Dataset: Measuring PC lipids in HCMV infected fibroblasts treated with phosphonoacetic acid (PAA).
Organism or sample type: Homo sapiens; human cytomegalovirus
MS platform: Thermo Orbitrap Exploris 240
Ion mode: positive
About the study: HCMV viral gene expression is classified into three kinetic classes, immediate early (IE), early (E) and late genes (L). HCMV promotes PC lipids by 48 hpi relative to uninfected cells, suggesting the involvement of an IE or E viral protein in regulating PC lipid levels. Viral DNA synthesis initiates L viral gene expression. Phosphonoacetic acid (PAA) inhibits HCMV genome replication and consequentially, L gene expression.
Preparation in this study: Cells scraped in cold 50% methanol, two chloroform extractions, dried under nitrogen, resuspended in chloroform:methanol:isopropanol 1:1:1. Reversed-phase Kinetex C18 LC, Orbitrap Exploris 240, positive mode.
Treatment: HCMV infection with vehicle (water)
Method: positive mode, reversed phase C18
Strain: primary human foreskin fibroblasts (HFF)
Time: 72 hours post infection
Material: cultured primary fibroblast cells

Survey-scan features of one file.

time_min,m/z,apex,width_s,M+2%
15.57,682.4867,6.8e4,20,-
15.57,576.2970,6.6e4,8,-
15.57,533.4025,6.6e4,31,-
15.58,680.7027,8.2e4,18,-
15.58,507.4233,6.4e4,21,-
15.60,779.5569,8.0e4,26,-
15.62,531.4621,7.3e4,24,-
15.62,304.2290,6.5e4,6,-
15.63,425.4464,1.3e5,21,-
15.65,201.2043,1.7e5,33,-
15.65,298.2114,8.7e4,11,-
15.65,651.8658,6.2e4,12,-
15.66,712.4868,6.6e4,9,-
15.66,550.4098,6.4e4,6,-
15.68,467.4935,8.9e4,38,-
15.70,624.8466,1.1e5,43,-
15.71,835.2392,1.0e5,52,-
15.71,468.0049,8.0e4,4,-
15.73,700.2527,9.0e4,11,-
15.73,266.2225,8.1e4,23,-
15.73,516.3313,6.6e4,8,-
15.73,533.4024,6.5e4,14,-
15.74,547.4186,7.1e4,24,-
15.78,473.4398,6.8e4,13,-
15.78,712.4856,6.3e4,9,-
15.79,685.4352,6.7e4,18,-
15.79,453.4778,6.4e4,9,-
15.81,687.2010,1.0e5,23,-
15.81,526.1715,6.3e4,13,-
15.82,707.4911,6.9e4,18,-
15.84,578.4412,9.7e4,42,-
15.84,489.3129,9.6e4,74,-
15.84,531.4621,6.9e4,23,-
15.86,258.1799,1.4e5,45,-
15.86,561.4341,8.7e4,9,-
15.87,498.2435,8.5e4,24,-
15.89,592.4569,6.5e4,17,-
15.90,908.2581,8.7e4,22,-
15.90,210.1853,7.6e4,20,-
15.90,733.4519,6.7e4,15,-
15.92,355.0698,9.0e4,40,-
15.92,300.0722,6.9e4,29,-
15.92,547.1435,6.1e4,8,-
15.94,574.4462,9.7e4,24,-
15.95,562.2816,7.4e4,15,-
15.97,614.4828,7.1e4,5,-
15.98,561.1592,8.8e4,40,-
15.98,700.2530,6.7e4,12,-
16.02,482.0208,7.9e4,16,-
16.05,468.0050,7.9e4,59,-
16.05,221.1172,7.0e4,43,-
16.10,591.4805,1.1e5,10,-
16.10,593.5976,9.9e4,31,-
16.10,536.1650,7.4e4,28,-
16.11,238.1671,6.2e4,14,-
16.13,610.6245,7.8e4,19,-
16.13,384.3471,7.3e4,20,-
16.16,834.2392,1.7e5,30,-
16.18,444.4046,9.8e4,20,-
16.18,726.5020,9.7e4,57,-
16.18,533.4029,8.8e4,8,-
16.18,266.2226,7.6e4,18,-
16.18,738.5490,7.1e4,12,-
16.19,596.6085,1.1e5,101,-
16.19,685.4347,8.2e4,8,-
16.21,544.1375,1.0e5,24,-
16.21,558.4513,8.4e4,65,-
16.21,614.4828,7.9e4,14,-
16.23,526.4311,1.3e5,27,-
16.23,215.2199,6.3e4,13,-
16.24,431.2377,9.0e4,34,-
16.24,512.4155,7.3e4,62,-
16.24,251.1641,6.2e4,26,-
16.26,236.1726,7.4e4,16,-
16.26,780.5682,7.0e4,8,-
16.26,762.2194,6.5e4,11,-
16.27,467.3824,1.0e5,39,-
16.27,624.8469,9.3e4,9,-
16.27,473.4395,7.4e4,10,-
16.27,237.1962,6.8e4,14,-
16.29,468.3889,1.0e5,33,-
16.29,210.1852,8.0e4,13,-
16.29,600.4671,6.4e4,8,-
16.31,545.4391,6.6e4,24,-
16.32,547.4184,8.8e4,7,-
16.32,241.2218,6.7e4,9,-
16.34,310.2311,5.4e5,548,-
16.34,702.8634,8.6e4,39,-
16.35,533.4027,7.3e4,13,-
16.35,298.2112,7.3e4,30,-
16.35,738.5493,6.9e4,13,-
16.37,907.2601,1.0e5,19,-
16.37,719.4360,9.1e4,34,-
16.37,394.3464,9.1e4,20,-
16.37,556.2550,7.8e4,25,-
16.37,226.1590,7.3e4,10,-
16.37,488.8725,7.0e4,9,-
16.40,306.2905,9.7e4,24,-
16.42,712.4863,9.1e4,7,-
16.42,724.5338,8.9e4,25,-
16.42,443.2193,8.6e4,8,-
16.42,561.1597,7.8e4,8,-
16.42,765.6077,7.6e4,5,-
16.43,691.4052,1.1e5,17,-
16.43,574.4464,9.8e4,31,-
16.43,680.7026,9.6e4,9,-
16.43,300.0722,8.8e4,34,-
16.43,240.2322,8.3e4,76,-
16.45,561.4340,8.2e4,49,-
16.45,705.4210,7.8e4,14,-
16.47,872.6503,9.5e4,35,-
16.47,804.6039,6.5e4,7,-
16.48,908.2579,7.3e4,9,-
16.51,707.4914,6.6e4,20,-
16.51,257.1822,6.2e4,12,-
16.53,727.5053,6.4e4,6,-
16.56,520.4358,8.2e4,50,-
16.58,467.4935,1.0e5,21,-
16.58,266.2228,6.9e4,18,-
16.61,422.3264,1.1e5,22,-
16.61,556.4418,8.2e4,31,-
16.61,468.3890,7.9e4,8,-
16.61,907.2601,7.7e4,8,-
16.61,217.1071,7.1e4,9,-
16.61,310.3105,6.2e4,9,-
16.63,510.0520,1.2e5,11,-
16.63,238.1025,1.2e5,56,-
16.63,545.4393,9.3e4,14,-
16.63,800.5942,7.6e4,12,-
16.63,680.7021,7.3e4,7,-
16.63,399.1778,6.2e4,9,-
16.64,908.2585,8.2e4,35,-
16.64,213.2043,7.7e4,9,-
16.66,453.4778,8.6e4,65,-
16.66,531.4619,7.4e4,5,-
16.69,238.1671,6.6e4,34,-
16.71,533.4025,6.7e4,13,-
16.72,596.6086,9.1e4,15,-
16.72,230.2114,7.1e4,51,-
16.74,512.4154,8.3e4,10,-
16.74,497.3811,6.5e4,11,-
16.76,206.1903,1.1e5,28,-
16.76,687.2014,7.6e4,83,-
16.76,488.8722,7.5e4,14,-
16.76,685.4350,6.7e4,14,-
16.76,362.9262,6.4e4,33,-
16.76,700.2544,6.2e4,9,-
16.77,540.4462,6.2e4,5,-
16.77,482.0207,6.2e4,25,-
16.79,907.2592,1.0e5,13,-
16.79,804.6051,7.3e4,7,-
16.80,221.1172,8.5e4,20,-
16.80,680.7026,8.2e4,5,-
16.82,871.6475,1.7e5,13,-
16.82,815.5850,8.6e4,7,-
16.82,707.4915,7.3e4,8,-
16.82,468.3889,6.8e4,46,-
16.84,306.2904,8.9e4,20,-
16.84,835.2392,8.1e4,29,-
16.84,578.4413,7.7e4,49,-
16.84,236.1726,7.6e4,21,-
16.84,765.6077,6.8e4,6,-
16.85,492.1657,6.8e4,19,-
16.85,220.2060,6.6e4,9,-
16.87,738.5491,7.9e4,14,-
16.87,712.4862,6.7e4,18,-
16.87,600.4670,6.6e4,5,-
16.88,266.2227,8.2e4,20,-
16.88,498.2436,8.1e4,32,-
16.88,217.1070,7.3e4,20,-
16.92,558.4511,9.5e4,10,-
16.92,237.1961,7.4e4,12,-
16.92,800.5942,6.9e4,8,-
16.92,762.2182,6.9e4,8,-
16.93,612.1820,7.8e4,25,-
16.93,544.1375,7.6e4,33,-
16.93,251.1640,6.5e4,16,-
16.95,300.0723,9.2e4,9,-
16.96,311.2345,1.3e5,24,-
16.96,626.2819,9.8e4,31,-
16.96,596.6083,8.9e4,13,-
16.96,584.4730,8.1e4,25,-
16.96,304.2287,7.7e4,14,-
16.98,575.1749,8.5e4,73,-
16.98,520.4359,7.3e4,15,-
17.00,556.4415,7.7e4,24,-
17.00,207.1857,7.1e4,9,-
17.01,221.1173,8.1e4,20,-
17.01,834.6146,6.7e4,5,-
17.03,724.5337,1.2e5,21,-
17.03,515.8909,1.1e5,17,-
17.04,702.8630,7.2e4,28,-
17.04,576.2971,6.2e4,13,-
17.06,614.4833,8.6e4,30,-
17.08,862.6470,9.4e4,34,-
17.08,223.1805,7.1e4,27,-
17.08,680.7023,6.9e4,7,-
17.09,544.1377,7.0e4,6,-
17.11,248.0255,1.1e5,13,-
17.11,468.0050,1.0e5,25,-
17.11,753.5681,1.0e5,219,-
17.11,719.4362,8.2e4,8,-
17.12,419.3156,1.0e5,10,-
17.16,512.4153,8.8e4,17,-
17.16,779.5937,6.5e4,15,-
17.17,210.1852,6.8e4,7,-
17.19,558.4513,8.2e4,20,-
17.19,547.4184,7.9e4,21,-
17.19,252.2071,7.1e4,20,-
17.19,438.3787,6.9e4,14,-
17.21,453.4776,1.1e5,4,-
17.22,547.4548,6.3e4,7,-
17.24,439.4620,1.3e5,66,-
17.24,443.2196,8.2e4,10,-
17.24,712.4865,8.0e4,14,-
17.24,800.5944,8.0e4,47,-
17.24,574.4464,7.7e4,23,-
17.25,367.3764,1.8e5,44,-
17.25,593.5977,1.0e5,47,-
17.25,444.4046,8.7e4,55,-
17.25,719.4360,8.1e4,23,-
17.27,236.1726,1.0e5,24,-
17.27,705.4210,8.9e4,26,-
17.27,355.0697,8.1e4,23,-
17.29,559.4937,1.7e5,12,-
17.29,654.3134,1.5e5,38,-
17.29,660.6137,9.0e4,26,-
17.29,224.0869,6.9e4,10,-
17.33,779.5572,7.8e4,17,-
17.33,298.2113,6.3e4,33,-
17.35,452.3642,6.6e5,853,-
17.35,310.9128,7.2e4,9,-
17.35,210.1852,6.8e4,13,-
17.37,207.1856,7.4e4,27,-
17.37,658.5104,7.0e4,13,-
17.37,685.4354,6.5e4,10,-
17.38,277.1797,1.2e5,31,-
17.38,561.1596,6.4e4,9,-
17.41,496.4196,1.1e5,31,-
17.41,724.5337,7.9e4,7,-
17.41,355.0698,7.2e4,14,-
17.41,394.3469,6.3e4,9,-
17.43,240.2322,9.2e4,37,-
17.43,515.8909,9.0e4,22,-
17.43,213.2043,8.6e4,52,-
17.43,507.4232,8.2e4,12,-
17.43,485.4673,7.1e4,15,-
17.45,778.5892,9.2e4,45,-
17.45,625.2367,6.5e4,19,-
17.45,521.4022,6.4e4,7,-
17.46,556.4419,7.4e4,27,-
17.48,438.3787,8.7e4,11,-
17.48,578.4417,7.4e4,21,-
17.48,536.1650,6.2e4,16,-
17.49,431.2376,8.3e4,15,-
17.49,908.2587,7.3e4,10,-
17.51,239.2249,1.8e5,75,-
17.51,712.4866,7.5e4,13,-
17.51,610.6244,6.7e4,43,-
17.53,596.6086,1.0e5,70,-
17.53,862.6471,9.0e4,11,-
17.53,520.4358,8.4e4,40,-
17.53,468.0050,7.9e4,13,-
17.54,304.2286,1.1e5,4,-
17.54,576.4622,7.5e4,13,-
17.57,540.4468,8.4e4,8,-
17.59,297.2188,2.3e5,333,-
17.59,576.2971,6.4e4,14,-
17.61,221.1172,9.9e4,65,-
17.62,532.3994,2.0e5,90,-
17.62,545.4391,1.1e5,50,-
17.62,705.4206,7.9e4,13,-
17.64,498.2439,6.4e4,11,-
17.65,422.3265,9.2e4,23,-
17.65,660.6139,7.3e4,14,-
17.65,691.4050,7.2e4,28,-
17.67,658.5093,6.3e4,8,-
17.69,872.6507,8.7e4,26,-
17.69,556.2547,7.4e4,17,-
17.69,561.4339,6.5e4,9,-
17.70,724.5341,9.8e4,24,-
17.70,485.4676,7.4e4,8,-
17.70,438.3787,6.8e4,6,-
17.70,236.1724,6.5e4,13,-
17.70,217.1071,6.2e4,31,-
17.72,533.4391,9.9e4,23,-
17.72,762.2192,7.8e4,17,-
17.72,700.2534,6.5e4,11,-
17.74,241.2219,9.6e4,22,-
17.75,530.4201,1.0e5,85,-
17.75,733.4518,8.1e4,23,-
17.77,468.0052,7.7e4,13,-
17.77,266.2226,7.0e4,12,-
17.77,234.1853,6.7e4,15,-
17.78,298.2112,7.0e4,12,-
17.80,584.4732,9.1e4,10,-
17.80,907.2587,8.6e4,9,-
17.82,317.2410,5.4e5,447,-
17.82,591.4370,1.2e5,8,-
17.82,687.2016,8.6e4,20,-
17.82,304.2287,8.0e4,15,-
17.82,536.1650,7.4e4,6,-
17.83,507.3872,2.8e5,47,-
17.83,300.0722,7.5e4,25,-
17.83,215.2199,6.9e4,15,-
17.85,560.4307,1.7e5,28,-
17.85,835.2393,1.0e5,138,-
17.85,467.3824,9.4e4,165,-
17.86,547.4184,1.2e5,33,-
17.86,473.4394,7.4e4,23,-
17.86,252.2071,6.3e4,11,-
17.88,431.2378,8.6e4,10,-
17.88,626.2821,8.3e4,38,-
17.88,680.7026,8.1e4,52,-
17.90,394.3466,1.0e5,7,-
17.91,610.6244,7.8e4,28,-
17.91,707.4905,6.9e4,14,-
17.91,564.4253,6.1e4,23,-
17.93,220.2060,6.4e4,16,-
17.94,694.7185,9.9e4,64,-
17.96,438.3789,6.7e4,11,-
17.98,312.3261,9.5e4,58,-
17.98,237.1961,7.9e4,38,-
17.98,561.4338,6.9e4,14,-
17.99,489.3127,9.4e4,46,-
18.01,699.2557,1.2e5,23,-
18.01,612.1819,8.1e4,5,-
18.02,423.3258,1.0e5,15,-
18.02,507.4234,7.2e4,36,-
18.02,379.9164,6.3e4,13,-
18.04,496.4196,8.5e4,12,-
18.04,306.2904,7.4e4,68,-
18.06,279.0933,1.7e5,7,-
18.06,562.4016,1.4e5,16,-
18.06,591.4365,1.3e5,18,-
18.06,614.4833,6.8e4,14,-
18.07,778.5895,1.1e5,73,-
18.07,712.4859,9.3e4,21,-
18.07,872.6506,6.7e4,19,-
18.07,471.4518,6.4e4,11,-
18.10,549.2401,9.4e4,6,-
18.12,225.2092,1.9e5,138,-
18.12,512.4150,7.4e4,8,-
18.12,733.4522,7.4e4,8,-
18.12,209.0809,7.0e4,10,-
18.14,544.1374,8.2e4,47,-
18.17,544.4356,2.2e5,41,-
18.17,578.4414,8.3e4,14,-
18.17,707.4905,7.7e4,13,-
18.17,217.1070,7.5e4,22,-
18.18,561.4337,6.3e4,7,-
18.20,862.6470,7.6e4,7,-
18.20,584.4727,6.8e4,14,-
18.22,558.4513,1.1e5,44,-
18.22,719.4358,8.1e4,14,-
18.22,234.1853,6.9e4,25,-
18.23,612.1824,7.9e4,12,-
18.23,371.1014,6.6e4,20,-
18.25,207.1856,7.0e4,22,-
18.27,675.1478,7.3e4,8,-
18.28,238.1671,8.4e4,30,-
18.28,908.2590,6.9e4,7,-
18.30,236.1725,7.1e4,19,-
18.31,438.3787,7.9e4,36,-
18.35,211.1936,1.0e5,43,-
18.35,626.2819,9.1e4,38,-
18.35,561.4337,6.6e4,7,-
18.35,262.0503,6.6e4,8,-
18.39,533.4024,9.2e4,18,-
18.39,724.5330,6.5e4,22,-
18.41,298.2112,8.8e4,27,-
18.43,355.0698,8.6e4,45,-
18.44,862.6473,6.7e4,31,-
18.46,694.7183,9.6e4,61,-
18.46,687.2011,6.8e4,6,-
18.46,536.1652,6.5e4,18,-
18.47,210.2046,3.1e5,285,-
18.47,584.4733,7.2e4,7,-
18.49,217.1071,9.4e4,8,-
18.49,540.4465,8.7e4,40,-
18.49,306.2905,7.1e4,9,-
18.49,779.5566,6.3e4,35,-
18.51,614.4832,9.6e4,40,-
18.51,473.4394,8.2e4,9,-
18.51,907.2602,7.9e4,23,-
18.52,468.0050,6.3e4,21,-
18.54,215.2198,6.3e4,15,-
18.55,547.4183,8.5e4,23,-
18.55,240.2323,8.4e4,58,-
18.55,566.8881,7.5e4,18,-
18.57,238.1672,6.7e4,8,-
18.59,680.7026,8.8e4,9,-
18.59,800.5943,6.5e4,29,-
18.59,237.1960,6.5e4,23,-
18.60,236.1726,7.5e4,13,-
18.60,560.4672,6.3e4,12,-
18.62,691.4049,8.9e4,41,-
18.62,550.2591,7.7e4,30,-
18.62,779.5923,6.2e4,8,-
18.63,230.2114,7.2e4,16,-
